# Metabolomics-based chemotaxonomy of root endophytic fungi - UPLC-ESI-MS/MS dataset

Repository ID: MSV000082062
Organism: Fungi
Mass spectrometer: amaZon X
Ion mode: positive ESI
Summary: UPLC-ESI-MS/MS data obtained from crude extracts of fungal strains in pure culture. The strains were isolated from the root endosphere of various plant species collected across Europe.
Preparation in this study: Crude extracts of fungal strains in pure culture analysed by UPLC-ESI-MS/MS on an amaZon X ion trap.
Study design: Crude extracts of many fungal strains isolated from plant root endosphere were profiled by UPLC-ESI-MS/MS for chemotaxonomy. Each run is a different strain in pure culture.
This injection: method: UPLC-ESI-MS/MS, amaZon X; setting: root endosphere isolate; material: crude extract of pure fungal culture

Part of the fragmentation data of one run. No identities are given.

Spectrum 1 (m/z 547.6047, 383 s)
-----
[232.9581 0.07]
[234.9704 0.04]
[292.9807 0.08]
[294.9559 0.04]
[300.0001 0.06]
[359.9899 0.25]
[361.0174 0.03]
[362.0087 0.09]
[420.0300 1.00]
[421.0439 0.19]
[422.0340 0.42]
[460.0669 0.07]
[461.0500 0.03]
[462.0405 0.06]
-----

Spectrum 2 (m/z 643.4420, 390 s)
-----
[273.9601 0.17]
[311.0110 0.23]
[413.1743 0.16]
[555.1105 0.20]
[581.2885 0.33]
[582.1976 0.16]
[593.1067 0.19]
[599.2385 1.00]
[600.2808 0.24]
[601.1027 0.28]
[624.1025 0.79]
[624.3480 0.18]
[625.1952 0.84]
[626.0187 0.20]
-----

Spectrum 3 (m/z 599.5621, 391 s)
-----
[273.1725 0.26]
[408.3112 0.33]
[469.0319 0.28]
[513.2070 0.24]
[537.0944 0.36]
[555.1985 1.00]
[556.1560 0.37]
[561.8076 0.30]
[565.1298 0.37]
[580.1027 0.56]
[580.5710 0.26]
[581.1718 0.81]
[582.1981 0.30]
[583.1158 0.40]
-----

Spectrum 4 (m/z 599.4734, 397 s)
-----
[449.1014 0.18]
[511.1661 0.41]
[537.2430 0.18]
[552.1263 0.19]
[555.2465 0.45]
[556.2500 0.22]
[563.0575 0.19]
[565.1188 0.20]
[580.0253 0.36]
[580.3162 0.21]
[581.1967 1.00]
[582.2540 0.39]
[582.9904 0.27]
[591.8969 0.19]
-----

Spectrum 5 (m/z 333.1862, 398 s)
-----
[277.0874 0.10]
[287.1497 0.14]
[289.0183 0.94]
[289.9660 0.11]
[290.9987 0.11]
[295.1529 0.43]
[304.0555 0.12]
[305.0146 1.00]
[305.9706 0.14]
[313.1944 0.54]
[314.1879 0.35]
[315.0402 0.47]
[316.1213 0.11]
[316.9848 0.10]
-----

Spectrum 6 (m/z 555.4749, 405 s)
-----
[449.2792 0.23]
[493.2863 0.28]
[496.0358 0.33]
[509.3204 0.72]
[510.4244 0.23]
[511.3043 1.00]
[532.1614 0.30]
[535.2355 0.24]
[536.2011 0.43]
[537.0483 0.79]
[537.2421 0.52]
[538.3052 0.80]
[539.2748 0.32]
[546.7355 0.38]
-----

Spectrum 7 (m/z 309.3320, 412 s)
-----
[121.1575 0.07]
[137.0687 0.11]
[147.0755 0.12]
[155.1101 0.07]
[159.1103 0.07]
[173.0756 0.08]
[175.1011 0.07]
[181.0829 0.10]
[237.1627 0.24]
[255.1444 0.26]
[273.1410 1.00]
[274.1636 0.19]
[291.1547 0.66]
[292.1682 0.13]
-----

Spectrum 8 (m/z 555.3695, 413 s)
-----
[222.1022 0.44]
[235.0383 0.44]
[278.9909 0.23]
[493.1990 0.23]
[511.2180 1.00]
[512.2206 0.27]
[512.9921 0.22]
[519.1893 0.27]
[536.0526 0.27]
[536.3051 0.22]
[537.1190 0.69]
[537.3063 0.32]
[538.1713 0.36]
[539.1843 0.25]
-----

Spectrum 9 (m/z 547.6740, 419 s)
-----
[232.9515 0.07]
[234.9525 0.04]
[292.9390 0.08]
[332.9915 0.04]
[360.0078 0.25]
[360.9875 0.03]
[361.9688 0.09]
[420.0285 1.00]
[421.0184 0.16]
[422.0430 0.42]
[460.0321 0.13]
[462.0412 0.06]
[520.0444 0.04]
[529.2101 0.03]
-----

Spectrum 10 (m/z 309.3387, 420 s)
-----
[137.1300 0.13]
[147.1107 0.09]
[157.1458 0.09]
[177.1048 0.12]
[191.0177 0.12]
[199.0252 0.09]
[237.0504 0.58]
[245.1706 0.08]
[249.0585 0.14]
[255.0393 0.13]
[273.1783 0.83]
[289.1645 0.38]
[290.1015 0.17]
[291.1425 1.00]
-----

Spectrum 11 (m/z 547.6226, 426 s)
-----
[232.9469 0.05]
[292.9545 0.05]
[294.8988 0.03]
[300.0032 0.05]
[359.9982 0.27]
[361.0220 0.03]
[361.9941 0.12]
[420.0237 1.00]
[421.0334 0.16]
[422.0048 0.38]
[460.0380 0.11]
[462.0637 0.05]
[487.0635 0.05]
[529.1747 0.04]
-----

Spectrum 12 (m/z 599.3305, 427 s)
-----
[293.1696 0.34]
[400.9549 0.28]
[423.2840 0.32]
[493.0764 0.28]
[511.2050 0.44]
[537.2270 0.33]
[545.0248 0.32]
[555.2234 0.90]
[560.0555 0.31]
[580.1050 1.00]
[581.0363 0.69]
[582.1215 0.44]
[583.0942 0.41]
[586.7958 0.43]
-----

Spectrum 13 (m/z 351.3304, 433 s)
-----
[121.0939 0.17]
[147.1268 0.18]
[149.0614 0.14]
[151.0535 0.18]
[157.0610 0.15]
[161.0511 0.21]
[171.0879 0.20]
[175.1208 0.20]
[179.1178 0.17]
[231.1264 0.19]
[241.1195 0.36]
[259.1984 0.50]
[277.1737 1.00]
[333.1270 0.20]
-----

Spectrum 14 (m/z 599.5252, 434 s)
-----
[301.0089 0.26]
[304.1921 0.49]
[320.0776 0.36]
[350.7816 0.38]
[351.1240 0.44]
[409.2640 0.25]
[423.1452 0.26]
[481.2580 0.23]
[555.2346 1.00]
[580.1487 0.47]
[581.2139 0.68]
[582.0417 0.32]
[582.3079 0.23]
[583.0961 0.26]
-----

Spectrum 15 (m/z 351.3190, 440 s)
-----
[151.1671 0.23]
[157.0963 0.24]
[161.1278 0.43]
[173.1349 0.39]
[175.1145 0.24]
[231.2184 0.21]
[239.1301 0.74]
[241.1928 0.53]
[257.1614 0.56]
[259.1288 0.64]
[277.1444 1.00]
[278.2262 0.24]
[331.1674 0.32]
[333.1892 0.26]
-----

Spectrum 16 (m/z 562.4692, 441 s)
-----
[259.1000 0.02]
[260.1392 0.04]
[268.0173 0.04]
[277.2006 0.18]
[278.2051 0.05]
[295.1967 1.00]
[296.2031 0.16]
[391.7484 0.02]
[392.1917 0.14]
[393.2260 0.03]
[430.2762 0.05]
[435.1173 0.03]
[544.2017 0.03]
[545.1674 0.03]
-----

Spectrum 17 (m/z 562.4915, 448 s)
-----
[277.2215 0.17]
[295.1732 1.00]
[296.2021 0.17]
[392.2513 0.15]
[399.1347 0.08]
[430.2798 0.08]
[503.1267 0.07]
[525.1710 0.07]
[528.1514 0.07]
[543.1578 0.17]
[544.2161 0.84]
[545.0625 0.19]
[545.3112 0.12]
[546.1990 0.12]
-----

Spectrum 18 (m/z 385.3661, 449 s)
-----
[135.1572 0.04]
[203.1156 0.05]
[213.0800 0.05]
[231.0878 0.06]
[319.2138 0.04]
[321.2040 0.04]
[337.2880 0.07]
[339.1935 0.11]
[340.1975 0.04]
[349.2231 0.17]
[350.2057 0.07]
[366.0810 0.07]
[367.2144 1.00]
[368.1959 0.24]
-----

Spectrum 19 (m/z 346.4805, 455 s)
-----
[282.2360 0.05]
[310.2827 0.16]
[311.2791 0.03]
[328.2672 1.00]
[329.2852 0.23]
-----

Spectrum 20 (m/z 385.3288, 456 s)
-----
[225.0338 0.11]
[254.9930 0.08]
[267.1028 0.12]
[312.1278 0.09]
[322.2293 0.11]
[337.1130 0.09]
[338.2045 0.12]
[339.2346 0.19]
[341.0670 0.09]
[349.2264 0.16]
[365.3182 0.19]
[366.1030 0.46]
[367.1906 1.00]
[368.1903 0.17]
-----

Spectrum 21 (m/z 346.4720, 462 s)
-----
[281.2098 0.03]
[282.3096 0.03]
[299.2467 0.05]
[300.1513 0.02]
[310.3158 0.12]
[326.2934 0.03]
[327.2783 0.15]
[328.2727 1.00]
[329.1940 0.15]
-----

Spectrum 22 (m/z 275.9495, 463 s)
-----
[107.0591 0.15]
[121.1159 0.23]
[147.0890 0.29]
[153.0706 0.22]
[161.1275 0.39]
[163.0641 0.17]
[171.1151 0.16]
[173.1147 0.20]
[175.1462 0.28]
[178.9937 0.17]
[215.1390 0.62]
[229.0419 0.22]
[239.1611 0.66]
[257.1506 1.00]
-----

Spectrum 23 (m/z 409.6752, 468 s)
-----
[233.0900 0.10]
[285.1351 0.16]
[317.1676 0.63]
[335.0292 0.11]
[335.2050 0.13]
[346.2406 0.10]
[348.1334 0.12]
[381.6788 0.09]
[389.1820 0.20]
[389.7931 0.17]
[391.2500 1.00]
[392.0142 0.15]
[392.2104 0.30]
[393.2318 0.48]
-----

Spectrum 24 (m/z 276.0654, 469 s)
-----
[131.1113 0.34]
[133.0775 0.32]
[135.0692 0.32]
[145.0653 0.26]
[147.0665 0.25]
[173.1154 0.53]
[185.1573 0.36]
[189.1214 0.25]
[215.1737 0.50]
[229.1202 0.67]
[239.1814 0.87]
[256.2212 0.24]
[257.0934 1.00]
[258.1616 0.25]
-----

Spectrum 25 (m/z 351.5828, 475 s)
-----
[129.0901 0.13]
[157.0616 0.17]
[161.0968 0.14]
[171.1006 0.26]
[175.1555 0.13]
[185.1555 0.16]
[217.1715 0.34]
[231.1769 0.19]
[241.1892 0.79]
[242.0710 0.12]
[259.1878 1.00]
[260.2154 0.17]
[277.1926 0.32]
[333.1965 0.13]
-----

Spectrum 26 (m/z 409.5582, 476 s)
-----
[277.1896 0.08]
[295.1447 0.09]
[317.1688 0.07]
[335.1395 0.05]
[336.2711 0.07]
[350.1826 0.04]
[363.3342 0.05]
[365.0887 0.04]
[373.3206 0.03]
[390.1599 0.15]
[391.2181 1.00]
[392.2694 0.35]
[393.2384 0.06]
[399.1284 0.06]
-----

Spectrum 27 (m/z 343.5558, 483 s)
-----
[195.1399 0.03]
[240.2101 1.00]
[241.1680 0.24]
[244.9148 0.03]
[253.0830 0.03]
[280.0467 0.03]
[280.3387 0.10]
[281.2506 0.03]
[282.1880 0.03]
[296.0654 0.02]
[298.2173 0.14]
[325.0992 0.03]
[326.2084 0.31]
[328.6807 0.03]
-----

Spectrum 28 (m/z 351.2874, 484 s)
-----
[221.0776 0.12]
[241.1914 0.16]
[259.1715 0.23]
[274.9957 0.50]
[276.0308 0.65]
[277.0382 0.16]
[278.9658 0.12]
[280.0449 0.13]
[303.0078 0.67]
[304.0179 1.00]
[305.0528 0.13]
[331.1359 0.86]
[332.1215 0.30]
[333.1755 0.27]
-----

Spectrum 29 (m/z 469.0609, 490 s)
-----
[177.1320 0.20]
[215.2076 0.19]
[293.1289 0.11]
[305.0573 0.21]
[335.1365 0.13]
[353.1297 0.13]
[381.0952 0.12]
[399.1260 1.00]
[400.1443 0.24]
[423.2042 0.17]
[425.1625 0.13]
[451.2402 0.49]
[452.2841 0.22]
[467.1801 0.36]
-----

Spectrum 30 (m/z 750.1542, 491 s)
-----
[437.1589 0.09]
[590.0626 0.22]
[595.1595 0.10]
[597.0458 0.12]
[692.9598 0.10]
[712.1420 0.18]
[712.3849 0.16]
[713.2565 0.44]
[714.2916 0.23]
[730.3254 0.56]
[730.8214 0.17]
[731.3630 1.00]
[732.2743 0.55]
[733.3177 0.27]
-----
